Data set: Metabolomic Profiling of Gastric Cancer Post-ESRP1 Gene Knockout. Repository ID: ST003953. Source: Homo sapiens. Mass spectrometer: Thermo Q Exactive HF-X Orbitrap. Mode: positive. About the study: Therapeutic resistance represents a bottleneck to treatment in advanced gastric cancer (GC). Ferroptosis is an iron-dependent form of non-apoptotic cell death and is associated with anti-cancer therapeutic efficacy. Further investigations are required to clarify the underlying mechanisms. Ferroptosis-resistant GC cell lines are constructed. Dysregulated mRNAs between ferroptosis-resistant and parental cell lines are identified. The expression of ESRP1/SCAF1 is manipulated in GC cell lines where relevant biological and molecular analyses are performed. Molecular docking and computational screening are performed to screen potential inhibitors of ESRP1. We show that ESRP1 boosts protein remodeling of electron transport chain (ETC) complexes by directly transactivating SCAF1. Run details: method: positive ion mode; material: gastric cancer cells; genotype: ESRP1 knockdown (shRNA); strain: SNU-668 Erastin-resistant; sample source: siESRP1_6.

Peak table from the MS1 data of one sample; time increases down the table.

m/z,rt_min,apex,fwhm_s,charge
100.0247,4.30,1.2e7,9,-
82.0143,4.30,1.1e7,5,-
792.2438,4.30,1.6e6,4,-
421.6566,4.30,9.4e5,2,-
88.0761,4.31,6.9e6,7,-
91.0577,4.31,2.5e6,45,-
950.4904,4.31,9.2e5,7,-
186.1123,4.32,3.8e6,4,1
94.0655,4.33,1.4e6,10,-
88.1125,4.33,7.2e6,7,-
828.2564,4.33,1.4e6,7,-
677.3498,4.33,9.1e5,8,-
81.5211,4.34,2.0e6,74,-
754.3966,4.34,1.1e6,17,-
74.0328,4.35,2.9e6,7,-
790.0742,4.35,1.0e6,19,2
125.0379,4.36,3.4e6,50,-
204.1224,4.36,1.8e6,3,-
170.0628,4.36,1.1e6,7,-
565.7986,4.36,1.1e6,7,-
304.2111,4.36,9.2e5,2,-
677.6365,4.36,8.9e5,24,-
754.5629,4.37,9.7e5,17,-
280.2629,4.38,3.4e6,60,-
592.8074,4.38,9.5e5,12,-
263.2364,4.39,8.6e5,30,-
256.2629,4.40,2.1e6,57,-
566.0493,4.40,1.2e6,6,-
679.0665,4.40,1.2e6,2,-
754.0621,4.40,9.5e5,11,-
660.9159,4.40,8.2e5,4,-
792.0770,4.40,1.6e6,7,-
144.0686,4.41,2.2e6,7,-
646.4828,4.41,1.2e6,6,-
95.0442,4.42,1.2e7,8,-
82.0143,4.42,1.1e7,6,-
94.0653,4.42,1.1e6,3,-
114.0735,4.43,9.1e6,12,1
83.0860,4.43,5.5e6,41,-
281.2663,4.43,8.0e5,45,-
100.0247,4.44,1.1e7,2,-
145.0345,4.44,2.1e6,180,-
94.0654,4.44,1.3e6,4,-
790.2417,4.44,1.1e6,15,-
102.0917,4.45,1.3e7,8,-
360.2120,4.45,1.2e6,4,-
679.3526,4.45,9.6e5,8,-
646.9136,4.46,7.9e5,7,-
132.1019,4.47,7.7e6,5,-
104.0626,4.47,1.1e6,11,-
100.0247,4.47,1.2e7,4,-
745.7131,4.47,1.8e6,3,3
88.1125,4.48,7.4e6,6,-
950.2916,4.48,1.1e6,3,-
83.5364,4.49,1.1e7,18,-
114.0735,4.50,8.7e6,5,-
565.9234,4.50,1.2e6,11,-
646.7690,4.51,1.2e6,3,-
82.0143,4.51,1.1e7,7,-
88.0761,4.52,7.0e6,2,-
74.0328,4.52,3.0e6,4,-
186.1487,4.52,2.2e6,4,-
350.2532,4.52,8.7e5,20,-
114.0735,4.53,8.4e6,5,-
542.0379,4.53,8.5e5,8,-
593.0578,4.53,8.1e5,3,-
100.0247,4.54,1.2e7,3,-
754.0620,4.54,8.0e5,10,-
238.1069,4.54,1.4e6,4,-
646.6266,4.54,1.4e6,5,-
646.4823,4.54,1.1e6,7,-
828.0880,4.54,8.8e5,2,3
95.0442,4.55,1.3e7,3,-
102.0917,4.56,1.2e7,12,-
566.4263,4.56,2.3e6,4,1
95.5459,4.56,1.6e6,7,-
710.0755,4.56,8.5e5,7,-
103.1120,4.57,8.2e6,8,-
679.2085,4.57,1.0e6,3,-
88.0761,4.58,6.7e6,2,-
102.0342,4.58,2.2e6,103,-
677.4940,4.58,1.6e6,5,-
92.0431,4.58,8.2e5,21,-
132.1019,4.62,7.4e6,10,-
194.1173,4.62,1.1e6,50,-
300.8026,4.62,8.8e5,3,-
83.0478,4.62,8.5e5,6,-
74.0328,4.63,2.8e6,5,-
439.7156,4.63,1.6e6,3,2
565.7967,4.64,8.2e5,3,-
82.0143,4.65,1.1e7,9,-
309.1260,4.65,7.4e6,4,1
679.0643,4.65,8.2e5,13,-
100.0247,4.65,1.2e7,6,-
132.1019,4.65,8.5e6,3,-
104.0610,4.65,1.7e6,14,-
791.9077,4.65,7.8e5,4,2
542.2886,4.66,1.1e6,15,-
88.1125,4.67,8.6e6,8,-
508.0241,4.67,1.3e6,8,-
754.2284,4.67,9.4e5,9,-
754.3958,4.67,9.4e5,4,-
114.0735,4.68,8.0e6,4,-
83.0860,4.68,5.6e6,14,-
103.1120,4.69,8.6e6,8,-
74.0328,4.69,3.3e6,6,-
677.4943,4.69,9.0e5,3,-
730.1286,4.69,8.2e5,4,-
353.1157,4.69,2.4e6,8,-
507.7736,4.69,1.0e6,9,-
102.0917,4.70,1.3e7,5,-
130.0168,4.70,4.6e6,30,-
362.2221,4.70,8.4e5,12,-
95.0442,4.71,1.4e7,12,-
356.2635,4.71,5.1e6,15,-
377.1926,4.71,8.3e5,14,-
339.2370,4.72,4.5e6,9,1
84.0673,4.72,2.3e6,2,-
88.1125,4.72,8.8e6,2,-
114.0735,4.76,8.5e6,5,1
83.0860,4.76,5.1e6,5,-
291.1603,4.76,1.3e6,3,2
559.3440,4.76,3.1e6,3,1
94.0654,4.76,1.4e6,7,-
103.0545,4.76,8.6e5,14,-
542.0391,4.76,8.6e5,2,-
204.1050,4.77,7.9e6,5,1
542.2883,4.78,8.2e5,6,-
265.2521,4.79,8.8e5,35,-
151.0279,4.79,8.2e5,10,-
357.2669,4.79,1.1e6,16,-
114.0735,4.80,7.6e6,3,-
120.0809,4.80,4.2e6,84,1
74.0328,4.80,3.8e6,11,-
163.1326,4.82,3.0e6,7,-
100.0247,4.83,1.2e7,4,-
132.1019,4.83,8.1e6,9,-
167.0895,4.83,8.2e5,22,-
180.1592,4.83,8.1e5,5,-
88.0761,4.83,7.3e6,16,-
185.1145,4.83,1.8e6,6,-
153.0393,4.83,1.2e6,51,-
231.1073,4.83,7.9e5,5,-
303.1727,4.84,4.3e6,3,1
140.0555,4.84,3.6e6,47,-
114.0735,4.85,7.7e6,3,-
193.6542,4.85,1.0e6,15,-
104.0607,4.86,1.7e6,4,-
88.1125,4.87,9.1e6,8,-
130.0168,4.87,4.9e6,21,-
195.1014,4.87,2.6e6,238,-
162.0792,4.87,7.7e5,7,-
94.0653,4.88,1.3e6,10,-
243.0873,4.88,1.2e6,2,-
592.8076,4.88,8.2e5,3,-
102.0916,4.90,1.3e7,10,-
476.2339,4.90,1.2e6,3,2
103.1120,4.90,8.0e6,13,-
405.2449,4.90,1.6e6,8,1
94.0418,4.90,8.3e5,35,-
94.0287,4.91,8.7e5,10,-
102.0916,4.92,1.4e7,7,-
383.2629,4.92,8.4e5,13,-
100.0247,4.93,1.3e7,9,-
266.1954,4.94,1.7e6,4,-
84.0665,4.94,2.2e6,3,-
333.2011,4.94,1.4e6,4,1
94.0488,4.94,8.3e5,15,-
82.5510,4.96,8.6e5,14,-
114.0735,4.97,8.6e6,18,-
88.1125,4.97,1.1e7,7,-
103.1120,4.98,7.7e6,3,-
355.0618,4.98,1.5e6,3,-
230.0464,4.98,9.0e5,2,-
202.0644,4.98,8.0e5,10,-
83.5364,4.99,1.3e7,31,-
125.9863,4.99,2.2e6,195,-
84.0842,4.99,2.2e6,5,-
74.0328,5.01,3.8e6,9,-
100.0247,5.01,1.3e7,10,-
102.0916,5.02,1.2e7,2,-
82.0143,5.03,1.3e7,18,-
94.0654,5.03,1.2e6,7,-
291.2424,5.05,9.9e5,4,-
88.1125,5.06,1.0e7,6,-
74.0329,5.06,3.5e6,5,-
102.0917,5.08,1.4e7,8,-
170.0627,5.08,1.5e6,3,-
84.0783,5.09,2.4e6,13,-
71.0296,5.11,2.5e6,127,-
82.0143,5.12,1.2e7,6,-
398.6631,5.12,1.8e6,3,2
88.1125,5.13,1.1e7,3,-
143.1065,5.14,9.7e5,15,-
104.0611,5.15,3.0e6,5,-
310.3096,5.15,1.1e6,30,-
83.5364,5.18,1.4e7,11,-
82.0143,5.19,1.4e7,2,-
100.0247,5.19,1.3e7,2,-
102.0918,5.19,1.3e7,3,-
